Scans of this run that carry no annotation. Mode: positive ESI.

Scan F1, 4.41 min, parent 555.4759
mass: [239.0529, 260.9733, 349.1465, 396.1469, 417.9283, 449.2648, 494.0220, 511.1869, 512.3031, 537.2766]
intensity: [43, 36, 31, 29, 25, 72, 28, 100, 56, 70]

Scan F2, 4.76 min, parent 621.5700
mass: [177.0603, 239.1636, 283.0684, 284.0838, 295.1726, 327.1350, 383.1872, 427.2300, 533.1258, 577.3151]
intensity: [100, 53, 69, 61, 64, 89, 68, 69, 86, 61]

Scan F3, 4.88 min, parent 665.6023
mass: [264.9712, 283.1303, 295.1212, 383.0233, 533.2036, 559.2401, 577.2075, 621.2327, 622.2548, 647.1721]
intensity: [54, 64, 53, 47, 53, 73, 100, 89, 48, 60]

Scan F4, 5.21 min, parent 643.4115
mass: [467.1017, 527.9947, 555.1868, 556.1642, 563.9725, 599.2607, 624.0684, 625.0508, 625.9592, 626.9985]
intensity: [7, 7, 14, 6, 7, 36, 21, 21, 100, 15]

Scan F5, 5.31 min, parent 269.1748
mass: [111.0420, 141.0486, 165.1015, 181.0529, 207.0669, 209.0677, 219.0710, 225.0883, 233.0907, 251.1058]
intensity: [11, 39, 22, 11, 64, 75, 26, 41, 41, 100]

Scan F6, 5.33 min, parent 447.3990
mass: [181.0437, 209.1667, 210.1190, 237.1062, 238.1120, 265.1178, 266.1157, 411.1449, 429.1221, 430.0115]
intensity: [4, 32, 6, 100, 13, 37, 5, 5, 18, 3]

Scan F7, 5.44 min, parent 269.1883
mass: [141.0541, 185.0775, 205.0963, 207.0458, 209.0829, 219.0082, 225.0862, 233.0873, 249.0857, 251.1030]
intensity: [33, 43, 16, 57, 65, 24, 35, 38, 17, 100]

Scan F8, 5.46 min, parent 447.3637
mass: [209.1459, 237.1228, 238.1059, 265.0846, 291.0150, 411.1646, 428.1476, 429.1379, 430.1501, 431.1494]
intensity: [25, 100, 13, 18, 9, 12, 6, 23, 7, 9]

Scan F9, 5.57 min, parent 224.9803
mass: [137.0539, 147.0842, 177.1093, 179.0944, 181.0492, 182.0252, 190.9420, 205.0590, 206.0240, 207.0465]
intensity: [11, 32, 13, 27, 23, 9, 9, 100, 8, 31]

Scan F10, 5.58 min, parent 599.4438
mass: [423.1381, 515.8229, 537.1993, 555.2484, 562.0806, 563.0068, 580.0883, 581.2275, 581.8468, 582.0759]
intensity: [22, 23, 21, 100, 25, 24, 23, 64, 23, 28]

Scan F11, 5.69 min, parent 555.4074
mass: [492.0944, 493.9832, 509.0063, 511.2651, 535.9568, 536.2291, 537.2523, 538.0540, 544.3051, 555.4048]
intensity: [49, 38, 53, 50, 70, 40, 90, 65, 38, 100]

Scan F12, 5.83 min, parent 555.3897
mass: [331.9669, 334.0476, 335.0513, 493.1901, 511.2095, 521.2047, 535.2260, 536.0181, 537.0732, 538.0731]
intensity: [29, 30, 22, 24, 66, 21, 21, 100, 99, 28]

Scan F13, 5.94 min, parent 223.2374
mass: [111.0553, 145.0479, 147.0805, 151.1085, 153.0241, 177.0650, 179.0692, 181.0749, 191.0288, 205.0752]
intensity: [3, 3, 3, 4, 3, 8, 9, 100, 3, 11]

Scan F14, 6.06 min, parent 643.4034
mass: [462.1185, 545.2305, 579.1082, 599.2289, 600.2167, 605.9830, 624.1119, 624.9313, 625.1593, 626.0989]
intensity: [26, 43, 21, 100, 21, 26, 62, 26, 80, 43]

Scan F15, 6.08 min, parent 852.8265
mass: [380.3033, 398.2989, 399.2728, 423.1347, 706.4107, 707.4034, 708.4184, 832.1349, 833.0521, 834.2031]
intensity: [6, 17, 5, 5, 100, 45, 12, 4, 3, 5]

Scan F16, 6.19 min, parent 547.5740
mass: [232.9506, 292.9075, 294.9495, 359.9838, 362.0031, 420.0219, 421.0458, 422.0309, 460.0379, 529.1598]
intensity: [9, 9, 5, 23, 11, 100, 19, 40, 10, 4]

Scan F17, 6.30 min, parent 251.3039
mass: [111.1351, 139.1073, 163.0779, 167.0074, 168.0336, 191.0830, 193.0919, 208.1075, 209.1031, 233.0835]
intensity: [26, 100, 26, 71, 91, 31, 19, 19, 97, 57]

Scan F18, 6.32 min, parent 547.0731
mass: [275.0622, 292.9625, 295.0983, 296.1500, 359.9922, 361.9999, 420.0188, 421.0301, 422.0298, 460.0331]
intensity: [7, 11, 87, 16, 21, 8, 100, 22, 27, 9]

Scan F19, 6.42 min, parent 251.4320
mass: [139.0673, 167.0531, 168.0519, 173.0910, 177.0602, 191.0725, 205.1060, 208.0464, 209.0518, 233.1105]
intensity: [23, 21, 20, 6, 5, 8, 14, 7, 29, 100]

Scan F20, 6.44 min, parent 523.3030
mass: [271.0651, 273.1270, 380.0870, 398.1473, 486.1248, 487.2178, 504.2144, 505.1663, 506.1617, 507.1504]
intensity: [84, 64, 70, 100, 44, 54, 64, 75, 77, 90]

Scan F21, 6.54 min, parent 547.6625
mass: [232.9438, 292.9350, 295.0106, 360.0014, 361.9958, 420.0215, 421.0129, 422.0261, 460.0265, 462.0532]
intensity: [8, 7, 5, 25, 10, 100, 14, 36, 7, 7]

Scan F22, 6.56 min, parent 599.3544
mass: [273.0327, 449.1605, 554.9547, 556.0765, 563.1356, 564.1221, 579.9889, 580.2264, 581.1271, 581.9630]
intensity: [36, 37, 32, 32, 42, 37, 56, 66, 100, 37]

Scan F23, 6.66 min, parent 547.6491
mass: [232.9565, 292.9603, 300.0256, 359.9825, 361.0360, 362.0148, 420.0411, 421.0290, 421.9975, 460.0689]
intensity: [8, 6, 4, 21, 4, 7, 100, 21, 43, 10]

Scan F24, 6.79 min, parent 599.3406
mass: [262.1831, 272.0564, 434.1640, 525.1875, 555.1976, 580.1772, 581.0686, 581.3202, 582.0752, 583.1731]
intensity: [28, 33, 31, 29, 79, 100, 38, 77, 62, 40]

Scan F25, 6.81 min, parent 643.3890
mass: [449.2333, 555.1740, 599.2278, 600.2340, 608.1298, 623.9354, 624.1849, 625.0459, 625.2932, 641.2502]
intensity: [23, 17, 100, 32, 21, 22, 52, 19, 28, 20]

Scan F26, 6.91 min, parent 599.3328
mass: [427.1486, 467.1463, 517.2079, 535.2332, 537.1875, 539.1072, 555.2032, 580.0790, 581.2205, 582.2195]
intensity: [18, 30, 17, 19, 16, 19, 100, 55, 34, 44]

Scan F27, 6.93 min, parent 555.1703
mass: [222.0543, 374.1348, 400.0851, 465.1782, 467.1942, 509.3035, 511.2382, 536.1453, 537.1829, 538.1447]
intensity: [34, 40, 26, 31, 25, 76, 60, 100, 78, 37]

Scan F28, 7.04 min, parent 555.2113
mass: [491.2494, 493.1564, 494.2638, 510.1420, 511.2538, 535.2161, 536.2131, 537.0243, 537.2734, 538.2184]
intensity: [28, 37, 29, 30, 50, 30, 100, 52, 51, 45]

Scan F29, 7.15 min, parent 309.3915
mass: [137.0821, 147.0315, 181.0841, 227.1637, 237.1562, 255.1347, 273.1534, 274.1096, 291.1552, 292.1322]
intensity: [10, 15, 11, 9, 22, 33, 100, 18, 81, 11]

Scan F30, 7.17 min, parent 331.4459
mass: [185.0531, 233.0217, 251.0681, 264.1465, 302.9913, 312.3765, 313.1339, 313.9032, 314.2031, 314.9587]
intensity: [24, 23, 31, 17, 18, 28, 47, 17, 100, 32]

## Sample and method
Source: Fungi
MS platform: amaZon X
Preparation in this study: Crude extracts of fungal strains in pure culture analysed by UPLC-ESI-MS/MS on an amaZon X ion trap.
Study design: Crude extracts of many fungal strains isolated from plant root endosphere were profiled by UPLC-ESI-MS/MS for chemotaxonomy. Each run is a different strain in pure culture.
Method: UPLC-ESI-MS/MS, amaZon X
Setting: root endosphere isolate
Material: crude extract of pure fungal culture
Title: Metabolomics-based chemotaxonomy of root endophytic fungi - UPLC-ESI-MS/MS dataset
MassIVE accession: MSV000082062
